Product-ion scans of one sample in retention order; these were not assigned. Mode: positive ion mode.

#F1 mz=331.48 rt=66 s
mz,intensity
84.16,3
99.08,3
129.23,6
149.21,5
209.30,4
225.31,3
256.36,18
257.37,14
272.41,4
285.39,9
309.21,3
316.44,21
331.48,100
331.53,5

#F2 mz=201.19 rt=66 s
mz,intensity
70.13,42
81.15,6
84.13,6
95.18,6
114.08,16
116.09,42
123.20,9
132.10,100
150.13,18
151.23,6
160.13,28
178.16,9
201.27,7
201.32,10

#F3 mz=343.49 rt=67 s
mz,intensity
247.35,4
251.35,2
253.37,4
255.35,7
265.38,2
282.40,6
283.41,8
284.42,2
297.40,11
297.44,7
310.42,7
311.43,3
328.45,8
343.49,100

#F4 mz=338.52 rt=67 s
mz,intensity
74.13,35
98.16,18
105.17,17
113.17,15
118.20,28
130.22,23
144.24,23
160.26,83
174.28,16
204.34,20
306.46,75
320.49,28
338.50,29
338.52,100

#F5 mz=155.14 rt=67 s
mz,intensity
67.12,3
73.01,87
81.15,3
91.04,68
95.14,4
109.07,8
114.08,100
114.20,5
132.11,22
137.24,4
141.21,3
155.22,2
155.27,11
155.31,3

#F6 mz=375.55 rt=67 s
mz,intensity
143.22,3
173.55,2
244.35,5
256.36,5
257.37,3
283.41,3
310.42,5
311.43,4
316.44,8
331.48,16
332.48,3
342.48,4
360.51,5
375.55,100

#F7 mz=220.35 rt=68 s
mz,intensity
60.10,7
83.13,5
85.11,9
88.16,7
98.19,6
111.15,9
128.20,7
149.26,5
156.26,8
188.28,5
188.31,8
220.31,17
220.35,100
220.37,13

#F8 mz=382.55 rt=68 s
mz,intensity
84.13,9
96.14,6
97.12,6
98.16,11
111.15,8
126.18,45
138.19,100
139.20,6
144.21,37
168.23,30
186.26,55
190.30,27
204.29,79
382.59,15

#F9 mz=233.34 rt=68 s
mz,intensity
60.10,20
84.13,24
88.13,11
90.14,16
98.16,28
102.16,100
104.17,32
124.16,24
162.24,43
173.26,11
184.24,12
201.29,17
215.32,24
233.36,25

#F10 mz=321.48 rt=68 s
mz,intensity
125.19,25
135.18,25
161.23,28
177.24,27
193.29,76
194.27,56
235.34,95
253.37,100
289.43,35
290.45,29
321.43,26
321.46,49
321.48,71
321.50,43

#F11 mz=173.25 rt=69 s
mz,intensity
55.11,9
72.15,67
73.01,11
86.18,9
90.99,12
91.04,10
97.12,6
99.08,6
114.08,19
132.06,11
132.11,30
132.23,12
150.09,13
173.25,100

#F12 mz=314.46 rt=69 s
mz,intensity
70.13,22
85.11,34
97.12,45
115.15,49
127.16,100
133.18,21
139.18,20
149.21,56
229.30,82
247.33,20
265.35,73
314.47,53
314.50,55
314.52,41

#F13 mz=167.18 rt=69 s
mz,intensity
57.02,8
57.09,8
79.13,9
85.04,100
103.07,24
107.19,10
121.10,9
135.19,10
139.21,7
149.22,10
149.24,7
167.24,6
167.25,23
167.28,49

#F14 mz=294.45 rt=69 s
mz,intensity
84.16,40
124.20,8
127.16,12
129.23,9
132.10,15
134.19,8
212.15,27
212.30,9
244.36,18
262.39,58
294.42,33
294.44,21
294.46,100
294.50,14

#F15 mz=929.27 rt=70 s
mz,intensity
97.12,13
115.15,14
144.32,6
145.19,9
158.09,7
173.54,18
173.55,100
211.27,7
265.36,10
351.18,8
448.88,9
553.58,9
574.03,9
581.53,10

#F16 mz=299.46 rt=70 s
mz,intensity
138.23,4
173.54,7
193.29,4
224.34,15
225.35,16
239.38,12
252.36,24
253.37,16
254.13,3
277.17,4
284.42,13
299.42,6
299.46,100
299.50,4

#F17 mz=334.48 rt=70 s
mz,intensity
85.11,10
127.17,10
144.24,13
160.26,9
162.27,100
173.54,11
194.27,20
209.09,10
214.32,12
226.33,10
289.13,9
303.46,18
304.48,52
317.49,11

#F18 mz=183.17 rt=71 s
mz,intensity
57.00,14
73.01,23
91.04,10
95.18,2
114.08,100
119.09,7
123.20,6
132.11,56
142.10,12
142.12,2
155.14,8
160.13,19
183.29,4
183.33,3

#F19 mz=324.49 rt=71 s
mz,intensity
74.13,15
87.13,30
98.16,17
115.19,12
130.22,79
146.23,18
260.37,17
274.40,18
292.43,100
307.43,12
324.47,25
324.49,73
324.50,83
324.54,14

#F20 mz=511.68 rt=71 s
mz,intensity
85.11,10
97.12,11
131.16,10
165.25,9
181.23,9
199.26,12
215.28,14
217.29,9
233.31,10
287.40,27
493.66,48
494.66,15
511.68,100
511.76,9

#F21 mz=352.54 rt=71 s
mz,intensity
74.13,22
88.16,28
98.16,29
116.19,17
118.20,22
132.23,17
142.23,20
160.26,24
173.54,19
174.28,100
320.49,24
352.49,27
352.52,57
352.55,68

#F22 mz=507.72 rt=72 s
mz,intensity
126.18,2
146.85,2
173.54,3
194.27,2
269.38,5
286.43,4
328.45,2
330.49,3
347.49,5
361.52,37
362.52,11
507.63,2
507.72,100
507.76,2

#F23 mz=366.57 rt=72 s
mz,intensity
83.13,19
85.11,28
85.15,15
88.16,42
99.14,16
101.16,17
112.19,24
113.17,20
132.23,30
174.28,74
188.31,44
366.52,44
366.55,33
366.58,100

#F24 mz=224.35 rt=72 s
mz,intensity
57.00,8
73.01,6
91.04,4
93.16,7
98.07,10
114.08,100
121.18,4
132.11,16
142.10,57
160.13,25
165.22,6
224.31,4
224.35,22
224.39,14

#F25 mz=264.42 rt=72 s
mz,intensity
70.13,21
72.15,18
153.25,21
176.28,33
177.29,100
188.29,19
192.29,23
206.29,17
206.32,36
220.35,25
234.34,18
248.36,23
248.37,57
248.41,25

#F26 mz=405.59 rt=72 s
mz,intensity
84.13,5
102.16,6
109.14,6
111.15,6
126.18,14
170.25,9
173.54,20
174.28,100
186.26,6
245.36,7
259.39,12
388.53,8
405.54,30
405.59,25

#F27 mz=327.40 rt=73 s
mz,intensity
87.13,3
99.08,10
173.54,5
201.29,3
207.09,4
233.27,4
263.14,6
264.14,3
268.36,3
286.43,100
327.40,15
327.48,14
327.49,8
327.52,6

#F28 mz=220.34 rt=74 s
mz,intensity
60.10,10
83.13,7
86.15,8
110.17,18
128.20,18
146.23,11
152.22,7
170.25,8
188.28,25
202.32,8
220.32,18
220.35,100
220.37,12
220.39,7

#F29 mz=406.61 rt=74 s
mz,intensity
88.16,4
98.16,4
116.19,7
126.18,7
138.19,6
173.54,16
174.29,100
175.29,5
188.28,5
188.31,5
218.32,5
389.52,4
406.56,8
406.61,86

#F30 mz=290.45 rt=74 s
mz,intensity
102.16,10
169.26,13
179.26,13
181.28,10
193.10,8
193.29,17
211.32,8
227.33,8
227.35,9
232.31,16
249.39,8
290.43,93
290.44,21
290.46,100

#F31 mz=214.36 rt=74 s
mz,intensity
90.99,14
115.09,6
132.06,33
132.11,100
150.09,38
150.13,20
155.14,58
173.15,8
173.17,40
214.30,19
214.32,9
214.36,28
214.39,16
214.47,8

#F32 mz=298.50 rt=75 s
mz,intensity
138.23,7
193.29,10
224.34,59
225.35,80
231.34,10
239.38,56
252.36,100
253.37,59
255.35,9
267.40,11
284.42,45
298.42,10
298.46,50
298.50,28

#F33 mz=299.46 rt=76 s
mz,intensity
138.19,2
138.23,2
185.28,2
193.29,3
224.34,13
225.35,18
231.34,2
239.38,11
252.36,23
253.37,15
255.35,5
267.40,2
284.42,11
299.46,100

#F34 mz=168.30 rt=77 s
mz,intensity
69.14,10
95.17,3
108.19,2
110.21,36
126.18,2
127.10,2
136.21,1
140.21,1
150.20,2
150.24,5
154.20,4
168.23,6
168.27,4
168.30,100

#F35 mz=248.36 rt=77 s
mz,intensity
68.12,8
84.13,13
96.14,12
98.16,12
114.17,6
126.18,46
144.21,15
225.15,9
230.33,25
230.35,7
248.34,8
248.36,21
248.37,100
248.41,74

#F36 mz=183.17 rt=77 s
mz,intensity
57.00,12
73.01,20
91.04,11
109.07,2
114.08,100
119.09,6
123.20,7
132.11,58
142.10,12
155.14,9
160.13,19
183.28,3
183.29,3
183.33,3

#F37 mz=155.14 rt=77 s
mz,intensity
67.12,4
73.01,86
73.15,2
91.04,73
95.14,4
99.14,2
109.07,11
109.21,2
114.08,100
114.20,6
132.10,24
155.14,2
155.27,3
155.31,5

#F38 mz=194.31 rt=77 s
mz,intensity
71.01,2
89.04,1
107.18,1
112.08,7
120.20,2
121.21,23
130.11,3
134.23,2
135.18,3
162.25,3
176.28,2
194.27,2
194.31,100
194.35,11

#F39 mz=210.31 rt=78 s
mz,intensity
118.15,5
126.19,8
128.15,4
146.17,15
150.24,5
150.28,4
154.21,5
192.29,6
192.33,7
195.27,31
210.28,4
210.31,100
210.32,15
210.36,46

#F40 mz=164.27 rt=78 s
mz,intensity
56.11,49
61.07,29
87.11,4
88.13,5
100.12,8
104.16,31
116.19,4
117.17,4
118.18,4
146.24,33
147.19,15
164.24,5
164.27,100
164.31,5

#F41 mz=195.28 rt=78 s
mz,intensity
73.01,22
81.11,14
89.15,28
91.04,18
113.08,11
114.08,49
122.21,18
132.11,30
138.20,33
177.28,13
195.28,45
195.31,33
195.31,100
195.34,14

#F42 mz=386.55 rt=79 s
mz,intensity
83.13,13
85.11,27
87.13,22
97.12,14
99.14,17
111.15,21
113.14,12
127.16,15
145.19,10
155.19,100
169.22,12
173.22,47
187.25,9
191.24,13

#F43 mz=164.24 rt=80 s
mz,intensity
56.11,42
61.07,28
87.11,6
88.13,5
100.12,8
104.16,26
116.19,4
118.18,3
123.18,3
146.24,31
147.19,14
164.23,3
164.27,100
164.31,6

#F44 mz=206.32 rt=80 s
mz,intensity
71.12,3
73.12,5
88.16,36
113.17,3
132.23,15
146.24,3
147.25,4
173.54,5
206.29,6
206.30,3
206.32,100
206.34,10
206.36,39
206.39,7

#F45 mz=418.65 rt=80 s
mz,intensity
71.16,6
111.15,3
129.18,5
146.26,4
147.21,3
149.17,11
163.26,3
164.27,3
173.54,5
201.31,10
401.61,7
418.58,5
418.61,3
418.65,100

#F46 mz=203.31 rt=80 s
mz,intensity
55.11,33
57.09,30
67.12,24
81.15,19
85.04,49
85.15,33
95.14,30
95.18,32
97.20,33
113.17,100
123.20,20
125.22,34
141.23,70
203.31,59

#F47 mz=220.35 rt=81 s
mz,intensity
80.11,13
85.15,5
88.16,5
112.19,6
114.20,3
120.18,39
128.20,4
132.23,3
174.30,11
202.32,8
220.31,10
220.35,100
220.36,40
220.39,7

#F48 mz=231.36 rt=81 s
mz,intensity
56.11,4
69.14,4
70.13,25
74.13,27
84.13,4
121.22,3
126.18,3
130.22,100
150.09,6
168.12,6
213.33,4
231.33,11
231.36,17
231.38,25

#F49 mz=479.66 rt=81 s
mz,intensity
84.13,3
98.16,3
126.18,24
138.19,95
139.20,7
144.21,20
146.26,8
168.23,38
173.55,3
186.26,47
187.26,4
204.29,100
205.29,9
276.38,6

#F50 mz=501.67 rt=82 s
mz,intensity
70.13,6
76.61,5
114.20,7
129.22,20
146.26,100
147.27,12
173.54,25
173.55,15
226.29,11
285.36,6
298.39,12
429.57,32
501.67,97
501.71,10

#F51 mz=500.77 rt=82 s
mz,intensity
69.14,5
79.02,4
114.20,5
121.71,4
129.22,9
146.23,4
146.26,100
147.27,14
173.54,16
173.55,4
226.29,5
298.39,10
429.57,24
500.76,6

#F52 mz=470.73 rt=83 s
mz,intensity
69.14,7
92.56,4
110.17,5
114.20,5
126.18,4
129.22,11
138.19,8
146.26,100
173.54,24
204.29,6
254.99,4
280.65,4
453.56,4
470.71,4

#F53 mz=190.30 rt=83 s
mz,intensity
55.07,11
56.11,31
70.13,8
98.16,100
121.15,5
130.22,79
131.10,5
149.12,10
149.17,36
158.24,32
167.15,6
190.27,6
190.30,20
190.31,38

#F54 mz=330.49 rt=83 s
mz,intensity
70.13,99
84.13,7
99.08,14
124.17,7
187.29,100
205.08,16
249.15,18
267.14,17
313.45,8
330.44,8
330.48,12
330.50,31
330.52,10
330.59,13

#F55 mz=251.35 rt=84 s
mz,intensity
59.11,14
161.27,31
173.55,4
188.10,4
189.29,14
206.13,6
207.32,4
215.29,4
233.31,4
233.32,18
233.36,5
251.35,100
251.39,36
251.42,11

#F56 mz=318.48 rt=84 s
mz,intensity
58.12,100
72.15,7
84.13,15
98.16,6
144.21,8
173.54,9
175.28,39
183.29,10
229.35,36
255.10,10
301.42,9
318.45,21
318.49,64
318.52,12

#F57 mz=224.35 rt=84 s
mz,intensity
57.00,7
73.01,11
91.04,6
93.16,14
114.08,100
121.18,7
132.11,53
142.10,37
155.14,6
156.13,6
160.13,56
165.22,8
224.35,30
224.39,18

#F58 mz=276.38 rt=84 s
mz,intensity
84.13,5
96.14,6
98.16,7
114.08,5
126.18,18
138.19,100
144.21,24
168.23,16
186.26,13
194.12,16
212.15,5
276.38,5
276.40,17
276.43,39

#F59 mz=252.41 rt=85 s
mz,intensity
132.10,6
136.21,4
188.10,7
194.12,8
212.15,16
230.18,4
234.34,22
234.38,5
252.34,5
252.36,14
252.37,31
252.38,4
252.41,100
252.45,17

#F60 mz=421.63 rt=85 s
mz,intensity
69.14,5
114.20,11
129.22,13
138.19,4
146.26,100
147.27,5
170.25,7
173.54,16
221.30,3
381.51,3
404.55,7
421.55,8
421.58,13
421.62,8

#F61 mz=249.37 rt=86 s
mz,intensity
85.04,7
144.22,7
158.25,13
172.27,18
173.54,7
187.31,49
202.29,11
203.32,7
213.31,9
231.34,24
232.31,12
249.33,9
249.37,100
249.41,22

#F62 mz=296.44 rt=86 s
mz,intensity
88.13,8
136.20,6
148.19,6
173.54,7
178.26,7
194.31,5
233.16,10
236.36,9
238.34,7
278.45,5
296.40,7
296.44,92
296.48,100
296.52,5

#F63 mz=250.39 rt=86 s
mz,intensity
105.14,7
158.24,9
161.27,7
188.31,6
190.27,5
204.28,10
206.32,6
232.31,23
232.33,6
232.36,8
250.33,5
250.35,34
250.39,100
250.43,48

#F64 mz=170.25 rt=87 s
mz,intensity
55.11,16
82.15,24
83.13,61
84.13,19
86.15,14
110.17,20
111.15,75
115.09,24
128.20,100
129.08,9
152.22,9
170.25,13
170.29,18
170.32,27

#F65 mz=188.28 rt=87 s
mz,intensity
55.11,8
60.10,8
82.15,16
83.13,35
84.13,31
86.15,9
98.16,8
110.17,14
111.15,62
112.19,10
126.18,20
128.20,100
130.22,10
170.25,42

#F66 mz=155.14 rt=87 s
mz,intensity
67.12,6
73.01,100
81.15,4
91.04,81
95.14,5
109.07,18
109.17,3
114.08,93
114.20,8
132.10,52
155.14,7
155.22,4
155.24,5
155.31,4

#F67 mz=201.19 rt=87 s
mz,intensity
57.00,5
81.15,9
95.18,11
114.08,18
116.09,41
123.20,15
132.11,100
134.12,5
150.13,17
151.23,11
156.13,5
160.13,27
178.13,5
178.16,8

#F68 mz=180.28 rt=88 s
mz,intensity
57.02,36
93.15,5
98.09,8
114.08,6
116.12,5
120.20,63
121.18,3
134.23,4
148.22,45
162.25,10
162.29,13
180.24,10
180.28,100
180.32,22

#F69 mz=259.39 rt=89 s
mz,intensity
70.13,84
84.13,19
102.16,3
116.19,3
130.18,4
130.22,100
162.24,4
173.12,6
173.55,3
191.14,2
191.15,5
242.34,26
259.39,15
259.40,3

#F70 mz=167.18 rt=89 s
mz,intensity
57.09,6
79.13,6
85.04,73
103.07,21
104.16,10
107.19,6
120.20,12
121.10,6
121.20,100
149.17,5
154.20,10
167.24,23
167.25,6
167.28,10

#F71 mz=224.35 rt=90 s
mz,intensity
57.00,7
73.01,11
91.04,6
93.16,18
114.08,100
121.18,6
132.11,54
142.10,34
155.14,6
156.13,6
160.13,58
165.22,11
224.35,37
224.39,18

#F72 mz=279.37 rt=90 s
mz,intensity
57.13,2
107.19,2
149.17,20
172.09,3
173.54,4
179.26,2
193.29,2
201.25,2
219.27,40
234.15,3
261.38,6
279.37,100
279.41,34
279.45,22

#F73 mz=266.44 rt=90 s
mz,intensity
127.16,7
136.20,6
138.26,4
173.55,4
176.19,4
188.24,12
248.34,6
249.37,5
266.35,7
266.37,8
266.39,8
266.40,36
266.44,100
266.47,5

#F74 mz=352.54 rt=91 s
mz,intensity
70.13,9
74.13,16
88.16,18
98.16,12
132.23,10
160.26,23
174.28,100
192.31,29
320.49,13
335.46,13
352.49,18
352.52,69
352.54,38
352.56,24

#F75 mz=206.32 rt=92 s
mz,intensity
57.02,2
85.04,100
103.07,23
110.17,2
121.10,10
126.11,16
144.14,15
147.21,2
162.25,3
173.54,2
190.27,5

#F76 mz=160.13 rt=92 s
mz,intensity
57.00,5
60.10,2
73.01,7
91.04,5
100.18,2
114.08,17
115.17,8
132.11,21
140.19,2
142.21,14
150.13,9
160.23,100
160.26,3
160.27,4

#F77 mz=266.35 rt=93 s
mz,intensity
136.20,22
138.26,5
160.22,5
188.24,60
192.24,16
220.30,19
234.29,9
248.37,5
266.35,45
266.37,10
266.39,8
266.40,45
266.44,100
266.48,6

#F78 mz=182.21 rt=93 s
mz,intensity
74.08,18
79.05,95
87.13,100
114.08,22
117.09,25
122.18,38
134.16,58
140.13,29
150.20,30
168.23,74
173.54,18
182.26,40
182.30,77
182.33,58

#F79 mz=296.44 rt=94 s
mz,intensity
88.13,26
151.22,3
173.55,3
178.26,7
191.30,4
194.31,5
236.36,14
238.34,13
251.19,4
254.39,4
296.40,4
296.44,100
296.48,37
296.52,5

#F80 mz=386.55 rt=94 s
mz,intensity
83.13,12
85.11,23
87.13,22
99.14,20
111.15,22
113.14,12
127.16,12
129.18,13
141.16,12
155.19,100
173.22,39
173.54,21
191.24,12
386.59,17

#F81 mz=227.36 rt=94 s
mz,intensity
70.13,100
85.04,5
93.16,3
95.18,3
107.19,3
111.15,2
120.09,5
121.22,4
130.22,57
149.24,3
164.10,5
167.24,3
167.27,5
227.36,39

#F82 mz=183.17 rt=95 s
mz,intensity
57.00,19
73.01,10
91.04,8
95.18,3
98.07,6
114.08,100
119.06,2
119.09,4
123.20,5
132.10,17
142.10,18
160.13,8
183.29,4
183.33,2

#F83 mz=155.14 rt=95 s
mz,intensity
55.11,2
67.12,5
73.01,91
81.15,4
91.04,74
95.14,4
109.07,10
109.21,3
114.08,100
127.20,5
132.10,23
155.22,3
155.27,4
155.31,5

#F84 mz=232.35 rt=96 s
mz,intensity
88.13,97
95.14,9
99.14,10
106.07,8
113.17,90
138.19,31
150.09,12
165.25,9
168.12,10
232.33,11
232.35,18
232.36,100
232.38,9
232.40,21

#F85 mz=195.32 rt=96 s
mz,intensity
73.01,48
81.15,38
89.15,72
91.04,32
91.15,43
93.16,45
107.19,55
114.08,100
123.20,34
132.10,46
133.23,52
135.25,40
137.23,52
179.28,100

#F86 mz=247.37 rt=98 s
mz,intensity
84.13,81
98.16,59
104.17,26
116.19,60
144.21,56
155.24,19
169.26,19
173.54,18
176.27,100
215.32,16
225.15,27
229.35,65
247.35,43
247.39,65

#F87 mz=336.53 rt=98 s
mz,intensity
99.14,7
144.24,9
151.25,8
160.26,10
162.27,100
173.54,12
277.39,7
304.48,25
319.45,14
319.60,7
336.48,26
336.51,77
336.54,71
336.55,14

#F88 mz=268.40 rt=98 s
mz,intensity
55.07,7
57.09,2
58.12,3
87.13,7
93.10,6
147.17,5
158.27,4
173.55,2
195.24,2
250.35,2
250.39,2
268.40,100
268.42,38
268.46,15

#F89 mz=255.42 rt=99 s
mz,intensity
58.12,9
130.19,4
133.18,3
147.21,3
158.24,5
159.23,16
176.27,16
195.29,3
208.25,9
238.29,13
255.30,3
255.33,8
255.39,14
255.42,100

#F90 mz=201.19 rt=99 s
mz,intensity
73.01,7
81.15,9
95.18,17
114.08,17
116.09,16
123.20,21
132.11,100
134.12,7
150.13,57
151.23,13
156.13,10
160.13,19
173.17,10
178.16,22

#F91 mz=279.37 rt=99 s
mz,intensity
57.13,2
149.17,15
172.09,3
173.54,4
201.25,10
216.13,4
219.27,29
219.33,2
247.28,3
261.38,5
279.37,100
279.41,32
279.45,14
279.48,5

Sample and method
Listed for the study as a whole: Synechococcus, environmental samples
Mass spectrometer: Orbitrap ID-X
Method: Orbitrap ID-X, positive mode, MS2
Extract: PPL solid-phase extraction
Data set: DOM Interlab-LCMS 2021 - lab13
